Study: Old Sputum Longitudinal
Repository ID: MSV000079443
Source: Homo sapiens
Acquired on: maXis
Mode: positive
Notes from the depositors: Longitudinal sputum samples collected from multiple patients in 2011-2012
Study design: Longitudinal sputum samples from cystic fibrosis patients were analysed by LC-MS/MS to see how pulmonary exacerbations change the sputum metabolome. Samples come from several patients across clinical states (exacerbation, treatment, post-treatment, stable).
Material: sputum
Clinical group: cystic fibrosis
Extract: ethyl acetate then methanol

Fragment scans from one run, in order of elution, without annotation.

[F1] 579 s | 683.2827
<peaks>
73.086|57
105.982|61
155.102|56
233.089|55
250.247|100
251.090|85
269.098|81
282.280|60
308.145|73
324.147|69
325.159|94
429.091|57
488.481|84
589.902|59
</peaks>

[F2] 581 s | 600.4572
<peaks>
78.899|13
97.022|16
143.003|13
197.076|14
207.064|36
225.070|100
226.073|25
235.144|13
244.085|14
263.126|25
264.122|13
281.133|22
433.252|15
597.409|16
</peaks>

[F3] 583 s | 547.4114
<peaks>
101.125|19
102.982|19
118.089|19
120.986|22
121.991|22
122.982|19
152.119|26
311.165|100
313.175|69
313.311|32
314.174|19
329.247|28
378.403|23
545.203|19
</peaks>

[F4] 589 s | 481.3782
<peaks>
75.069|10
137.126|8
179.095|8
185.022|8
212.181|10
263.194|100
264.195|8
302.752|8
312.169|24
312.962|10
313.178|46
314.179|10
473.113|8
479.744|9
</peaks>

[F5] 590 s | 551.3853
<peaks>
137.124|5
157.850|6
195.171|5
263.195|29
264.264|9
311.161|35
311.201|5
312.165|11
313.177|100
314.182|30
315.172|9
386.210|5
481.365|7
481.410|6
</peaks>

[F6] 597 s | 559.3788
<peaks>
104.988|9
314.180|16
315.176|50
316.178|32
317.176|8
330.113|9
347.120|11
348.120|10
392.169|10
437.141|8
475.270|18
475.775|11
556.390|100
557.391|67
</peaks>

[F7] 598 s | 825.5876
<peaks>
293.215|10
455.788|10
475.297|12
559.365|100
559.430|11
559.680|10
559.868|72
560.103|10
560.369|55
560.866|34
561.360|12
561.870|22
822.644|13
823.649|10
</peaks>

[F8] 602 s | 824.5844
<peaks>
184.068|13
229.203|6
356.661|6
553.393|6
559.366|100
559.868|58
560.367|43
560.414|7
560.867|24
561.364|17
562.366|7
798.836|6
821.629|6
822.645|9
</peaks>

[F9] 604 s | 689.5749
<peaks>
124.989|6
137.094|6
153.915|8
157.168|6
160.102|6
161.104|13
162.119|11
184.069|100
185.071|7
347.110|6
493.362|7
554.389|7
611.366|6
686.359|6
</peaks>

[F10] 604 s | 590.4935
<peaks>
105.012|100
264.260|57
310.671|80
338.344|88
363.213|53
380.247|47
508.519|12
542.427|63
587.562|75
588.348|73
588.415|43
588.546|71
</peaks>

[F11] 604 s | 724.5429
<peaks>
120.956|17
145.993|12
164.003|12
183.041|16
184.068|100
186.077|12
195.085|27
247.234|11
279.269|14
305.288|12
339.286|46
390.269|19
721.539|14
722.602|19
</peaks>

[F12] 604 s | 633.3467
<peaks>
102.126|27
106.080|28
107.120|25
198.927|26
200.141|25
347.116|100
348.120|37
351.102|28
355.125|33
365.129|24
367.115|35
368.140|28
439.130|28
631.431|26
</peaks>

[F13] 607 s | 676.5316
<peaks>
62.012|20
137.821|22
146.112|100
147.113|39
148.092|18
150.123|19
184.075|20
239.235|24
244.971|20
276.200|19
365.263|20
424.349|18
633.317|29
673.339|19
</peaks>

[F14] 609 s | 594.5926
<peaks>
104.991|63
281.303|68
283.258|52
283.312|39
284.257|56
312.963|62
338.339|100
340.342|59
345.204|63
406.982|69
463.239|66
576.576|51
591.509|59
592.468|55
</peaks>

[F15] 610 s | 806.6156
<peaks>
139.069|18
184.070|100
273.163|17
283.255|20
350.161|16
361.271|89
387.271|17
387.298|20
446.351|20
447.333|26
518.343|16
553.393|20
666.573|16
749.515|19
</peaks>

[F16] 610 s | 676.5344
<peaks>
61.036|17
99.030|16
144.164|16
145.172|14
146.112|100
147.086|66
147.106|14
150.011|16
150.121|28
184.069|51
367.114|15
418.249|17
497.352|16
526.259|13
</peaks>

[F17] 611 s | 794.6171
<peaks>
119.130|13
126.997|10
184.038|12
184.069|100
260.137|11
263.120|12
263.161|11
267.114|10
385.269|9
392.290|11
459.368|14
526.336|12
534.391|14
792.587|23
</peaks>

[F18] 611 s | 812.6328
<peaks>
184.069|100
185.074|13
279.088|24
282.187|14
282.278|14
362.285|15
419.177|14
430.272|13
448.339|14
550.376|12
550.875|13
551.394|12
553.381|12
808.611|14
</peaks>

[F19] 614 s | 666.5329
<peaks>
134.089|20
136.106|100
137.105|19
139.067|29
139.118|20
239.142|24
283.254|29
309.130|20
443.361|16
507.223|17
551.580|22
552.347|18
663.396|20
664.504|20
</peaks>

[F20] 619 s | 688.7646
<peaks>
145.114|11
179.148|11
184.068|100
185.072|16
187.139|11
217.139|10
230.152|12
255.234|9
475.115|10
553.392|13
667.728|14
668.736|20
686.435|13
686.523|12
</peaks>

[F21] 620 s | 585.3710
<peaks>
135.971|36
171.137|34
177.109|44
197.910|39
264.278|35
298.320|34
305.938|34
311.297|36
357.202|37
548.468|36
551.491|35
582.447|41
582.578|100
583.575|34
</peaks>

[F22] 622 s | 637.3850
<peaks>
79.090|9
133.079|18
225.071|16
235.153|10
255.323|10
313.181|15
328.200|15
345.215|12
348.104|10
351.194|48
401.176|12
569.382|100
570.385|48
571.384|12
</peaks>

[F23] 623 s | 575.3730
<peaks>
129.981|18
157.096|18
159.132|19
190.110|18
293.191|16
303.185|22
440.241|20
491.255|19
531.397|18
537.310|17
572.384|100
573.392|26
573.403|17
573.423|41
</peaks>

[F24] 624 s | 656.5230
<peaks>
44.912|11
192.133|14
192.156|11
208.135|11
225.071|100
226.076|43
241.109|11
243.079|24
264.123|40
267.084|11
435.441|13
445.063|11
569.382|41
570.400|15
</peaks>

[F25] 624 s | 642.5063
<peaks>
133.082|19
181.048|32
191.063|21
209.076|47
211.055|37
212.058|24
213.072|32
226.904|18
237.141|19
253.067|100
254.073|26
283.262|23
309.129|28
351.192|27
</peaks>

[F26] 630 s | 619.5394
<peaks>
135.109|31
165.082|34
236.234|57
249.077|43
264.266|100
279.111|52
307.272|39
312.188|41
452.799|31
505.308|39
601.487|42
602.497|48
617.504|95
617.556|63
</peaks>

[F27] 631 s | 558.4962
<peaks>
104.992|34
124.112|34
139.144|32
166.083|36
211.055|41
265.258|35
279.161|32
282.287|32
313.178|37
314.186|37
315.179|100
316.181|32
555.385|44
556.397|37
</peaks>

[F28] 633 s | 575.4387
<peaks>
117.957|66
161.088|74
173.118|64
181.044|75
224.170|83
225.064|64
227.210|77
267.179|79
271.243|96
373.234|60
463.305|100
464.297|72
525.824|72
527.472|65
</peaks>

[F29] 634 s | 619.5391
<peaks>
117.060|45
147.096|48
236.232|63
252.261|44
257.256|44
264.262|100
312.969|47
313.187|53
358.997|46
601.490|99
616.550|73
617.412|72
617.509|97
617.876|50
</peaks>

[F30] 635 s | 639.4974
<peaks>
151.065|7
167.139|7
179.066|10
186.123|8
207.059|14
211.055|10
225.023|8
225.071|100
226.075|26
243.081|8
285.231|7
307.287|6
337.192|6
339.284|12
</peaks>

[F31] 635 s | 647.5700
<peaks>
121.061|29
122.037|17
203.173|16
262.244|44
264.264|100
280.257|23
282.269|18
340.397|16
423.264|15
587.426|19
644.538|22
644.584|29
645.543|95
645.605|21
</peaks>

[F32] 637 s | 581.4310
<peaks>
184.063|13
187.153|13
208.994|14
225.074|32
263.192|14
291.215|12
311.296|13
313.177|72
314.184|36
315.178|14
341.208|100
342.210|27
345.147|13
579.308|13
</peaks>

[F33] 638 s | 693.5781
<peaks>
89.003|8
96.957|8
119.078|18
174.067|8
178.042|8
184.068|100
185.069|12
186.069|8
389.254|8
389.293|8
394.369|8
402.251|8
477.008|8
691.547|8
</peaks>

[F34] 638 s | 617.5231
<peaks>
121.092|35
147.910|37
194.990|62
199.023|34
210.986|36
228.998|36
264.265|35
273.219|39
279.091|37
306.718|35
429.249|36
601.480|100
602.482|47
615.488|35
</peaks>

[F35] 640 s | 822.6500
<peaks>
115.107|7
119.079|6
184.069|100
185.072|8
185.096|7
200.970|6
248.951|7
280.082|6
346.159|27
364.174|9
468.249|6
495.322|6
791.436|8
793.388|6
</peaks>

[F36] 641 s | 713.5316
<peaks>
118.980|17
121.101|16
124.991|17
184.069|100
185.123|18
227.042|16
242.195|15
313.279|14
361.267|29
362.275|19
602.497|19
655.524|15
711.420|14
713.523|35
</peaks>

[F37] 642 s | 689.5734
<peaks>
164.016|6
184.068|100
185.070|13
258.851|6
309.071|7
318.133|6
358.293|5
382.233|7
382.322|6
383.248|5
383.315|6
622.495|6
672.608|5
687.460|7
</peaks>

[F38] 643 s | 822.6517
<peaks>
80.939|9
124.989|7
184.068|100
185.069|14
185.117|8
335.252|7
350.212|6
387.290|8
390.214|7
492.377|6
594.377|8
819.629|7
820.623|12
822.643|9
</peaks>

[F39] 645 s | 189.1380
<peaks>
116.049|27
118.958|24
131.042|24
143.070|23
147.084|24
149.025|25
159.087|27
160.111|27
161.102|26
162.110|23
171.086|40
173.103|100
174.110|44
175.110|23
</peaks>

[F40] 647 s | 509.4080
<peaks>
154.080|81
210.120|63
237.104|100
250.250|60
254.246|74
283.187|82
283.264|62
305.176|74
370.211|60
399.802|61
438.814|61
444.807|56
467.263|70
506.358|58
</peaks>

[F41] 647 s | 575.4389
<peaks>
71.022|18
132.980|19
136.068|16
137.056|17
159.866|15
193.125|16
199.053|15
207.171|15
270.242|17
375.752|16
463.303|100
464.303|20
465.282|21
526.919|18
</peaks>

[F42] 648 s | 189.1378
<peaks>
117.051|20
130.060|36
131.067|19
145.071|21
147.059|20
153.035|25
158.091|19
159.083|57
160.105|41
171.058|22
171.093|68
172.091|23
173.099|49
174.108|100
</peaks>

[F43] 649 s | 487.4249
<peaks>
104.991|33
152.106|36
178.994|42
196.047|42
271.856|44
278.868|60
298.254|37
301.212|35
319.788|55
321.077|35
363.790|38
379.796|39
426.795|74
485.378|100
</peaks>

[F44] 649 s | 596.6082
<peaks>
137.135|32
146.110|35
175.010|37
183.100|38
201.122|32
239.090|34
264.267|99
267.852|35
302.070|32
311.288|100
312.321|98
313.325|51
355.064|86
594.582|72
</peaks>

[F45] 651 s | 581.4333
<peaks>
263.193|7
291.224|10
292.223|2
313.178|100
314.180|23
315.176|7
341.210|85
342.212|19
343.210|5
344.212|3
</peaks>

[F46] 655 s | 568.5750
<peaks>
85.033|36
135.118|38
137.089|47
172.076|43
181.041|93
202.839|38
256.259|40
259.171|42
284.289|74
312.323|56
323.206|36
408.365|100
417.764|39
566.629|56
</peaks>

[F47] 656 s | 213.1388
<peaks>
110.054|28
131.068|32
157.074|33
159.110|29
171.087|58
175.071|31
182.085|32
183.087|84
184.092|58
196.095|100
198.113|54
199.131|31
200.120|30
211.121|51
</peaks>

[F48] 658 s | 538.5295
<peaks>
156.080|6
252.264|21
256.263|15
264.265|100
265.270|23
282.275|25
284.289|10
285.294|6
327.193|6
359.142|6
371.170|6
441.312|6
522.528|7
525.986|6
</peaks>

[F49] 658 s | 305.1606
<peaks>
107.065|19
113.052|100
139.030|23
147.111|17
162.085|16
212.228|21
219.150|13
251.154|22
273.131|17
274.125|21
287.146|16
288.151|17
303.269|17
305.156|29
</peaks>

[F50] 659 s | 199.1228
<peaks>
49.999|24
123.086|23
130.059|25
166.063|29
169.069|51
170.072|25
170.094|39
180.066|29
181.084|25
183.086|65
184.095|100
185.100|41
186.109|28
197.130|25
</peaks>

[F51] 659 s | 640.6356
<peaks>
103.076|88
109.121|71
115.107|75
133.083|88
144.071|89
202.035|74
263.155|74
283.254|74
315.176|74
338.118|85
356.353|100
356.785|72
491.332|79
495.318|75
</peaks>

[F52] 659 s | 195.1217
<peaks>
115.048|68
118.057|51
121.019|59
121.081|100
122.087|56
125.078|56
130.058|43
138.123|55
150.123|55
178.058|48
180.074|46
181.076|62
182.094|73
193.081|47
</peaks>

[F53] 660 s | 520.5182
<peaks>
122.055|16
191.032|18
199.166|18
237.214|17
252.264|29
253.267|22
264.264|100
265.269|22
270.951|17
280.252|17
282.277|18
309.249|17
502.311|17
504.387|22
</peaks>

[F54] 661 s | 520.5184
<peaks>
250.242|19
252.264|33
256.256|24
263.200|20
264.264|100
265.267|31
266.268|20
282.273|34
283.254|20
298.343|18
426.026|19
441.301|19
502.493|20
518.323|20
</peaks>

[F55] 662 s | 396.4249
<peaks>
107.958|43
117.953|42
130.152|59
194.146|46
234.034|40
266.083|54
301.099|40
310.306|55
341.357|100
342.355|44
379.304|40
392.242|54
394.147|42
394.254|40
</peaks>

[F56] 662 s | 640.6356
<peaks>
115.105|66
129.980|67
137.126|67
159.139|87
193.130|90
241.115|82
243.096|74
259.164|78
283.258|78
338.117|84
339.281|82
356.354|99
357.355|100
383.193|75
</peaks>

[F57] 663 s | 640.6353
<peaks>
177.108|58
188.101|66
201.119|59
311.301|100
312.290|53
335.204|51
335.263|53
338.165|76
341.300|51
517.464|49
529.453|50
565.341|50
581.400|57
638.379|56
</peaks>

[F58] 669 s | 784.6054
<peaks>
146.970|9
184.068|100
185.072|7
235.090|11
255.167|8
279.082|51
297.094|38
345.322|8
353.158|35
354.151|7
602.523|8
729.514|7
769.650|8
782.571|10
</peaks>

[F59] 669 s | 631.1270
<peaks>
158.087|33
165.108|37
200.130|34
205.103|28
235.208|30
266.284|50
284.290|57
291.184|28
324.244|30
484.283|32
542.849|34
560.499|100
561.509|75
562.497|29
</peaks>

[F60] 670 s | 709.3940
<peaks>
142.039|44
167.131|58
173.081|54
194.116|42
200.133|53
224.799|44
292.289|44
309.165|56
321.270|46
361.275|70
387.294|49
643.537|43
667.229|100
668.237|58
</peaks>

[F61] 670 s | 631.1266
<peaks>
144.069|31
145.088|28
215.139|30
225.041|31
269.303|37
313.267|41
322.355|28
373.303|31
446.908|26
560.498|100
561.503|54
594.522|27
614.610|29
629.378|34
</peaks>

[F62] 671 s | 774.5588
<peaks>
137.859|23
164.003|70
184.068|100
246.743|20
351.051|19
361.279|20
385.273|41
387.290|23
495.260|18
594.595|18
629.553|19
729.454|19
772.520|30
772.581|38
</peaks>

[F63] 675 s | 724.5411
<peaks>
119.083|32
164.005|32
184.068|100
337.272|79
338.265|23
339.287|70
340.292|28
361.270|28
386.243|25
392.291|23
681.490|28
684.240|24
709.379|37
711.375|28
</peaks>

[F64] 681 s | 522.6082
<peaks>
123.086|54
221.104|55
230.932|52
235.092|59
235.132|55
256.252|52
256.278|57
264.267|97
265.270|82
266.274|52
286.175|59
287.208|60
384.776|53
520.374|100
</peaks>

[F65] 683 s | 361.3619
<peaks>
94.057|21
123.087|100
125.112|23
135.098|25
149.018|30
149.103|23
158.957|26
178.973|29
220.185|30
226.144|25
260.134|21
328.187|27
344.329|23
346.329|30
</peaks>

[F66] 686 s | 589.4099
<peaks>
74.917|39
113.053|49
136.075|39
175.108|39
203.171|38
265.199|40
297.314|37
525.283|38
533.339|66
534.667|47
536.325|37
539.495|37
586.363|40
587.523|100
</peaks>

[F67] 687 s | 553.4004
<peaks>
89.050|5
172.153|5
223.056|8
263.193|19
268.298|8
311.296|5
313.176|100
313.257|5
314.181|14
315.177|10
355.065|7
550.625|18
551.634|7
551.693|5
</peaks>

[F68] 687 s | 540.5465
<peaks>
133.079|39
134.054|50
174.088|37
205.143|40
254.281|44
264.266|100
266.283|50
299.156|39
299.259|45
311.294|41
522.517|79
523.525|56
537.390|68
538.393|74
</peaks>

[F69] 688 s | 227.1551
<peaks>
121.083|27
132.076|35
158.090|29
159.096|32
171.074|30
184.099|26
185.100|50
197.104|36
198.110|43
200.102|32
203.094|26
209.100|47
210.110|100
211.120|27
</peaks>

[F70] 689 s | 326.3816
<peaks>
117.841|74
144.040|62
156.981|100
184.971|85
233.898|94
243.199|75
253.865|75
269.280|85
271.721|70
286.134|75
298.701|77
323.982|98
324.168|66
324.208|91
</peaks>

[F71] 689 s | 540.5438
<peaks>
138.090|37
149.088|39
221.219|37
256.260|64
257.269|34
266.276|70
283.252|53
284.292|84
386.812|35
522.522|49
523.526|51
524.534|34
537.400|47
538.392|100
</peaks>

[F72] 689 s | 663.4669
<peaks>
130.089|22
134.077|23
158.956|23
173.073|22
177.104|30
226.944|23
250.243|23
349.735|25
437.764|26
495.264|47
551.326|100
552.331|46
553.352|25
661.455|27
</peaks>

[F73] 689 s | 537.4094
<peaks>
127.037|36
160.047|32
221.082|30
231.079|27
264.266|75
265.271|32
277.030|27
282.267|31
284.289|78
333.182|33
504.511|31
517.766|27
522.520|100
534.422|29
</peaks>

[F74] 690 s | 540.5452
<peaks>
102.044|23
105.079|26
119.077|23
218.817|24
221.136|24
264.265|52
284.289|53
297.208|24
374.269|28
446.361|24
522.523|100
522.632|24
523.531|38
538.398|36
</peaks>

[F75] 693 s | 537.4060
<peaks>
127.886|40
161.109|36
168.133|47
188.115|39
241.174|52
256.259|69
264.268|83
265.277|42
338.337|42
378.314|36
471.393|52
519.435|48
522.521|100
534.372|41
</peaks>

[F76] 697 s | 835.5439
<peaks>
170.092|15
172.106|29
173.073|100
173.111|10
175.117|47
176.118|15
299.053|8
301.060|8
357.063|11
415.034|9
416.025|9
445.135|12
503.108|17
832.586|10
</peaks>

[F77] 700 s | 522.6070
<peaks>
133.077|79
134.084|74
144.071|73
158.964|64
165.947|78
200.175|100
231.077|63
256.258|56
264.266|60
266.275|62
284.293|60
296.325|77
458.054|75
506.972|67
</peaks>

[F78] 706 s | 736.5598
<peaks>
129.048|43
146.118|51
164.003|48
175.131|45
184.067|100
241.097|46
258.218|54
288.185|48
461.273|43
599.559|52
607.389|69
608.399|72
670.730|49
691.541|45
</peaks>

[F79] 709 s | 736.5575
<peaks>
133.077|38
184.069|92
313.280|44
341.290|38
407.231|42
479.332|38
592.541|49
599.501|52
607.389|82
663.462|100
664.459|49
665.516|42
671.818|37
733.803|38
</peaks>

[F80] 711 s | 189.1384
<peaks>
118.960|40
120.072|60
124.068|40
130.013|39
132.060|43
142.070|41
144.067|45
145.082|76
146.092|40
159.094|52
161.102|39
171.084|100
172.092|65
174.111|69
</peaks>

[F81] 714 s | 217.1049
<peaks>
137.075|38
146.091|48
158.094|43
159.097|37
163.115|43
171.091|47
172.088|42
173.094|38
175.118|55
185.098|88
186.108|43
188.128|83
213.121|40
215.148|100
</peaks>

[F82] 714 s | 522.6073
<peaks>
130.047|65
133.077|88
153.087|92
183.087|78
301.103|100
309.120|73
311.296|71
311.802|71
314.195|61
319.139|90
322.113|61
349.316|78
477.669|73
478.534|84
</peaks>

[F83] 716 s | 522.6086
<peaks>
122.090|67
124.079|70
177.011|70
184.077|100
245.065|83
295.154|66
305.212|78
319.248|66
422.348|72
477.117|67
481.337|63
508.803|95
520.592|88
520.825|75
</peaks>

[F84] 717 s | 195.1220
<peaks>
47.071|39
53.926|40
107.069|43
123.095|34
138.083|35
138.123|40
150.122|73
150.140|37
166.061|36
168.075|46
177.054|40
180.073|37
182.078|100
185.066|39
</peaks>

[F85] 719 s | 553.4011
<peaks>
109.096|10
149.840|9
200.133|9
263.199|20
308.844|10
312.168|9
313.178|100
314.182|28
315.178|29
354.212|10
355.073|9
356.068|9
550.626|17
551.626|16
</peaks>

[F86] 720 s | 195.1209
<peaks>
115.046|42
121.018|36
127.053|33
134.089|46
137.117|44
138.120|28
150.086|30
150.122|62
166.053|39
166.150|33
168.074|31
177.059|33
181.078|40
182.085|100
</peaks>

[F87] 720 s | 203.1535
<peaks>
115.048|31
115.957|31
117.051|42
145.079|35
158.093|49
159.087|40
160.108|35
163.123|48
173.102|100
175.113|35
186.110|42
187.119|76
201.132|40
203.152|41
</peaks>

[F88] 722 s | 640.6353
<peaks>
111.079|56
125.125|54
133.083|52
165.083|62
178.104|62
237.156|55
282.282|53
284.261|100
311.286|84
340.368|58
524.207|53
561.847|62
638.652|65
638.888|60
</peaks>

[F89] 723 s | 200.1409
<peaks>
49.995|49
129.061|40
148.109|44
159.102|43
160.104|42
169.069|41
172.104|65
173.100|48
183.065|50
183.084|85
184.063|45
184.094|100
185.106|86
198.123|60
</peaks>

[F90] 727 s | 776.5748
<peaks>
133.077|27
164.005|31
177.107|35
184.069|100
339.326|18
355.065|20
385.272|57
443.253|27
614.993|18
691.561|19
733.506|28
733.545|23
773.527|24
774.539|21
</peaks>

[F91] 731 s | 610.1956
<peaks>
147.055|39
177.109|48
267.143|26
267.989|42
281.047|36
285.005|25
299.053|25
299.090|26
326.309|25
344.971|38
355.063|100
356.068|37
357.074|35
606.544|25
</peaks>
